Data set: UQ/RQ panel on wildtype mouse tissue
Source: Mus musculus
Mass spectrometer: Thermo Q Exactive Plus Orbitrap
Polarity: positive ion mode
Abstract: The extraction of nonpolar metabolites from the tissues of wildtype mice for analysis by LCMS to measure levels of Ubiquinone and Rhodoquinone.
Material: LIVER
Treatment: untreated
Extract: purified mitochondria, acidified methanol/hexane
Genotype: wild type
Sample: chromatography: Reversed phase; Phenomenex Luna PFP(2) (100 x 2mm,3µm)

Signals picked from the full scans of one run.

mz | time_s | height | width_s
945.724 | 542 | 2.0e4 | 21
938.727 | 542 | 1.9e4 | 10
889.668 | 542 | 1.9e4 | 6
941.699 | 542 | 2.3e4 | 2
761.593 | 542 | 2.2e4 | 2
767.530 | 542 | 1.9e4 | 44
915.683 | 543 | 1.9e4 | 2
809.583 | 543 | 1.7e4 | 8
751.522 | 543 | 2.2e4 | 4
738.518 | 543 | 1.6e4 | 2
732.557 | 543 | 2.1e4 | 7
645.507 | 543 | 1.9e4 | 28
886.703 | 544 | 1.7e4 | 3
796.528 | 544 | 1.8e4 | 10
884.687 | 544 | 2.6e4 | 9
841.674 | 544 | 1.8e4 | 5
899.736 | 544 | 1.8e4 | 2
908.686 | 545 | 2.5e4 | 22
865.674 | 545 | 2.4e4 | 7
871.726 | 545 | 2.4e4 | 8
941.710 | 545 | 2.3e4 | 3
753.513 | 545 | 1.9e4 | 14
945.720 | 545 | 1.7e4 | 2
732.552 | 546 | 2.1e4 | 1
941.703 | 546 | 2.5e4 | 7
731.487 | 546 | 1.7e4 | 3
704.518 | 546 | 1.8e4 | 29
764.545 | 546 | 1.7e4 | 1
881.641 | 546 | 2.4e4 | 24
788.613 | 546 | 2.1e4 | 26
811.585 | 546 | 1.9e4 | 5
945.723 | 546 | 1.8e4 | 11
886.703 | 546 | 1.7e4 | 2
621.441 | 547 | 3.3e4 | 51
661.503 | 547 | 2.2e4 | 10
905.639 | 547 | 1.8e4 | 2
861.596 | 547 | 1.6e4 | 5
751.529 | 547 | 2.2e4 | 2
934.714 | 547 | 1.7e4 | 4
748.551 | 547 | 1.7e4 | 15
787.606 | 548 | 2.6e4 | 42
943.719 | 548 | 2.6e4 | 3
865.669 | 548 | 2.1e4 | 3
916.691 | 548 | 1.8e4 | 6
738.521 | 548 | 1.7e4 | 3
931.681 | 548 | 1.7e4 | 8
785.576 | 548 | 2.0e4 | 1
905.649 | 548 | 1.6e4 | 1
796.528 | 549 | 1.7e4 | 7
601.479 | 549 | 1.6e4 | 2
702.533 | 549 | 1.8e4 | 12
638.616 | 549 | 2.7e4 | 12
879.611 | 549 | 2.2e4 | 17
669.422 | 549 | 2.0e4 | 24
625.400 | 549 | 2.5e4 | 3
751.529 | 549 | 1.9e4 | 1
925.737 | 549 | 1.7e4 | 2
867.692 | 550 | 5.5e4 | 52
935.708 | 550 | 4.4e4 | 19
915.691 | 550 | 3.2e4 | 24
870.717 | 550 | 3.1e4 | 41
924.758 | 550 | 3.0e4 | 13
939.724 | 550 | 2.6e4 | 15
884.694 | 550 | 2.4e4 | 2
944.717 | 550 | 2.4e4 | 5
938.715 | 550 | 2.2e4 | 6
934.696 | 550 | 2.0e4 | 22
649.447 | 550 | 2.0e4 | 20
819.594 | 550 | 1.6e4 | 4
922.737 | 550 | 5.3e4 | 22
918.703 | 550 | 3.2e4 | 11
913.714 | 550 | 3.1e4 | 25
899.750 | 550 | 2.0e4 | 6
811.576 | 550 | 1.9e4 | 2
905.633 | 550 | 1.8e4 | 2
661.506 | 550 | 1.8e4 | 1
677.487 | 550 | 1.8e4 | 6
673.528 | 550 | 1.7e4 | 6
677.477 | 550 | 1.6e4 | 2
658.511 | 551 | 2.5e4 | 36
762.564 | 551 | 1.9e4 | 36
809.579 | 551 | 1.8e4 | 12
744.582 | 551 | 1.7e4 | 17
751.530 | 551 | 2.0e4 | 6
811.581 | 551 | 1.8e4 | 2
881.648 | 551 | 1.8e4 | 1
682.486 | 551 | 1.8e4 | 17
753.507 | 551 | 1.7e4 | 3
601.467 | 552 | 1.8e4 | 5
866.683 | 552 | 1.7e4 | 16
661.502 | 552 | 2.1e4 | 14
601.476 | 552 | 1.9e4 | 2
865.668 | 552 | 2.2e4 | 2
731.486 | 552 | 1.9e4 | 7
689.526 | 552 | 1.7e4 | 12
841.671 | 552 | 1.6e4 | 2
732.558 | 552 | 2.0e4 | 7
925.750 | 553 | 1.9e4 | 2
889.669 | 553 | 1.9e4 | 10
871.732 | 553 | 1.9e4 | 1
882.660 | 553 | 1.9e4 | 6
759.582 | 553 | 2.0e4 | 2
788.616 | 554 | 2.2e4 | 4
811.582 | 554 | 2.0e4 | 1
783.567 | 554 | 1.8e4 | 5
659.507 | 554 | 1.8e4 | 2
817.467 | 554 | 1.7e4 | 14
642.514 | 554 | 2.8e4 | 29
710.512 | 555 | 2.1e4 | 28
879.613 | 555 | 1.9e4 | 3
748.560 | 555 | 1.7e4 | 1
648.472 | 555 | 1.7e4 | 8
891.689 | 555 | 5.8e4 | 43
898.748 | 555 | 3.9e4 | 31
924.760 | 555 | 3.2e4 | 1
886.704 | 555 | 2.3e4 | 5
925.746 | 555 | 2.1e4 | 3
841.668 | 555 | 2.0e4 | 2
942.708 | 555 | 1.8e4 | 7
673.529 | 555 | 1.7e4 | 2
738.516 | 555 | 1.7e4 | 3
938.708 | 555 | 1.8e4 | 3
931.674 | 555 | 1.7e4 | 2
713.445 | 555 | 1.6e4 | 10
774.585 | 556 | 1.6e4 | 16
785.584 | 556 | 2.2e4 | 9
731.480 | 556 | 2.0e4 | 4
753.517 | 556 | 1.7e4 | 8
748.549 | 556 | 1.6e4 | 2
941.702 | 556 | 2.9e4 | 8
871.725 | 556 | 2.9e4 | 10
865.675 | 556 | 2.4e4 | 9
924.747 | 556 | 2.2e4 | 1
881.653 | 556 | 2.0e4 | 1
811.587 | 556 | 2.0e4 | 1
945.728 | 556 | 1.7e4 | 6
702.536 | 557 | 1.9e4 | 8
879.604 | 557 | 1.9e4 | 3
939.729 | 557 | 2.2e4 | 2
905.638 | 557 | 1.8e4 | 3
677.488 | 558 | 1.8e4 | 10
938.726 | 558 | 1.6e4 | 3
601.478 | 558 | 1.7e4 | 1
865.676 | 558 | 2.6e4 | 25
649.440 | 558 | 1.8e4 | 2
925.745 | 558 | 2.4e4 | 2
810.584 | 559 | 3.1e4 | 2
617.472 | 559 | 1.6e4 | 8
868.699 | 559 | 2.8e4 | 13
871.721 | 559 | 2.7e4 | 1
881.652 | 559 | 2.2e4 | 1
645.506 | 559 | 1.8e4 | 5
836.590 | 559 | 1.7e4 | 10
931.676 | 559 | 1.7e4 | 3
886.708 | 559 | 1.6e4 | 4
610.615 | 559 | 4.3e4 | 13
764.529 | 559 | 1.8e4 | 8
601.467 | 559 | 2.1e4 | 5
661.508 | 559 | 1.8e4 | 3
733.547 | 560 | 1.6e4 | 5
645.508 | 561 | 1.8e4 | 1
881.640 | 561 | 2.1e4 | 8
748.553 | 561 | 1.7e4 | 6
738.515 | 561 | 1.7e4 | 3
751.526 | 562 | 2.0e4 | 7
836.586 | 562 | 1.6e4 | 13
673.526 | 562 | 1.6e4 | 3
931.687 | 562 | 1.6e4 | 5
677.489 | 562 | 1.9e4 | 3
835.589 | 563 | 2.6e4 | 13
649.444 | 563 | 2.0e4 | 4
939.726 | 563 | 2.0e4 | 1
879.616 | 563 | 1.8e4 | 1
658.507 | 563 | 2.2e4 | 2
939.706 | 563 | 1.9e4 | 2
701.404 | 563 | 3.0e4 | 3
677.480 | 564 | 1.6e4 | 2
811.580 | 564 | 2.0e4 | 4
638.616 | 565 | 2.3e4 | 6
889.662 | 565 | 2.0e4 | 3
767.529 | 565 | 1.9e4 | 26
796.528 | 565 | 1.9e4 | 8
601.464 | 565 | 1.7e4 | 5
915.690 | 566 | 2.2e4 | 4
925.731 | 566 | 1.9e4 | 1
783.567 | 566 | 1.6e4 | 11
931.679 | 566 | 1.6e4 | 2
941.701 | 566 | 2.5e4 | 10
945.722 | 566 | 1.9e4 | 6
710.512 | 566 | 1.7e4 | 14
809.584 | 566 | 1.7e4 | 7
837.592 | 566 | 1.7e4 | 7
938.716 | 566 | 1.7e4 | 2
645.507 | 567 | 1.6e4 | 5
682.484 | 567 | 1.6e4 | 7
883.685 | 567 | 2.8e4 | 1
879.610 | 567 | 2.0e4 | 4
738.520 | 567 | 1.7e4 | 4
811.584 | 567 | 2.1e4 | 2
727.459 | 567 | 2.1e4 | 25
